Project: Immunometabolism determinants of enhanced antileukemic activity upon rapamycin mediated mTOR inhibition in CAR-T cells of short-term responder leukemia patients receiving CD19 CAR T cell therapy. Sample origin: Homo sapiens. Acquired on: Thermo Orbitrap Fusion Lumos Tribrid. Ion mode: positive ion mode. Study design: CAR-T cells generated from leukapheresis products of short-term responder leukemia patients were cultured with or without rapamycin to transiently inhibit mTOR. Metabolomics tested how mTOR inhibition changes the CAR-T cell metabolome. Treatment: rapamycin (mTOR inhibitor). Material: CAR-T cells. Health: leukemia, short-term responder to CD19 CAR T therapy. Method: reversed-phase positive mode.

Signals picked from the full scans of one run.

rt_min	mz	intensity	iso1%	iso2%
14.72	339.2716	3.7e5	-	-
14.73	369.1251	6.3e5	-	-
14.73	854.5815	5.5e5	-	-
14.73	318.2278	4.0e5	-	-
14.73	508.3118	4.0e5	-	-
14.73	411.2747	3.7e5	-	-
14.74	207.0175	5.7e5	-	-
14.74	158.1539	4.4e5	-	-
14.74	287.1487	4.4e5	-	-
14.75	226.1593	7.3e5	-	-
14.75	224.0566	5.4e5	-	-
14.75	357.1522	4.8e5	-	-
14.75	437.2550	4.8e5	-	-
14.75	531.4072	4.2e5	-	-
14.75	410.2753	4.0e5	-	-
14.75	539.2836	4.0e5	-	-
14.75	453.2096	3.9e5	-	-
14.75	386.2535	3.6e5	-	-
14.76	299.2584	1.7e6	-	-
14.76	757.5571	1.0e6	-	-
14.76	151.1481	5.0e5	-	-
14.76	479.3017	4.7e5	-	-
14.76	504.2811	4.0e5	-	-
14.76	207.1016	3.3e5	-	-
14.77	766.5330	9.9e5	46	-
14.77	281.2475	6.9e5	-	-
14.77	413.2156	5.8e5	-	-
14.77	761.5883	5.7e5	-	-
14.77	781.5566	5.4e5	-	-
14.77	423.2747	5.2e5	-	-
14.77	810.5573	4.6e5	-	-
14.77	482.2960	4.5e5	-	-
14.77	265.1796	4.0e5	-	-
14.77	395.2429	3.8e5	-	-
14.78	722.5055	1.1e6	-	-
14.78	370.3315	6.8e5	-	-
14.78	366.2486	4.9e5	-	-
14.78	445.2417	4.0e5	-	-
14.78	199.0965	3.7e5	-	-
14.79	338.2175	4.4e5	-	-
14.79	550.3227	4.3e5	-	-
14.79	347.2944	4.0e5	-	-
14.79	143.9589	3.8e5	-	-
14.79	394.2061	3.5e5	-	-
14.79	407.2049	3.1e5	-	-
14.80	411.2380	5.0e5	-	-
14.80	557.2934	4.8e5	-	-
14.80	112.5196	4.4e5	-	-
14.80	276.1804	4.1e5	-	-
14.80	559.3090	3.8e5	-	-
14.81	678.4785	8.5e5	56	-
14.81	804.5510	6.2e5	-	-
14.81	395.2048	6.2e5	-	-
14.81	635.4548	4.8e5	-	-
14.81	227.2008	4.7e5	-	-
14.81	233.1538	4.6e5	-	-
14.81	285.1322	4.4e5	-	-
14.81	279.0934	4.2e5	-	-
14.81	393.2289	4.0e5	-	-
14.81	430.2800	4.0e5	-	-
14.81	393.2643	3.9e5	-	-
14.82	590.4264	8.9e5	-	-
14.82	430.3527	6.4e5	-	-
14.82	533.2569	5.0e5	-	-
14.82	413.1786	4.6e5	-	-
14.82	137.0597	4.4e5	-	-
14.82	256.1545	4.3e5	-	-
14.82	432.2957	4.0e5	-	-
14.82	628.1954	3.8e5	-	-
14.82	203.1430	3.7e5	-	-
14.83	464.2490	5.5e5	-	-
14.83	191.1067	5.4e5	-	-
14.83	100.0136	4.4e5	-	-
14.83	458.2748	3.9e5	-	-
14.84	634.4526	8.9e5	-	-
14.84	547.4023	5.7e5	-	-
14.84	421.2607	5.2e5	-	-
14.84	575.3041	4.3e5	-	-
14.84	318.2277	3.7e5	-	-
14.84	384.3474	1.4e6	-	-
14.84	356.3160	1.1e6	-	-
14.84	730.5385	9.2e5	-	-
14.84	122.1003	9.0e5	-	-
14.84	546.4001	8.4e5	-	-
14.84	813.6193	5.3e5	-	-
14.84	412.3423	5.1e5	-	-
14.84	316.2120	4.8e5	-	-
14.84	371.1681	4.4e5	-	-
14.84	351.2528	4.4e5	-	-
14.84	511.2515	4.1e5	-	-
14.84	359.2063	4.0e5	-	-
14.84	491.3734	3.9e5	-	-
14.84	297.2066	3.8e5	-	-
14.84	682.4878	3.7e5	-	-
14.84	500.3949	3.7e5	-	-
14.84	379.2122	3.0e5	-	-
14.85	361.2720	5.8e5	-	-
14.85	777.5643	4.1e5	-	-
14.85	423.3474	3.9e5	-	-
14.85	686.4407	3.7e5	-	-
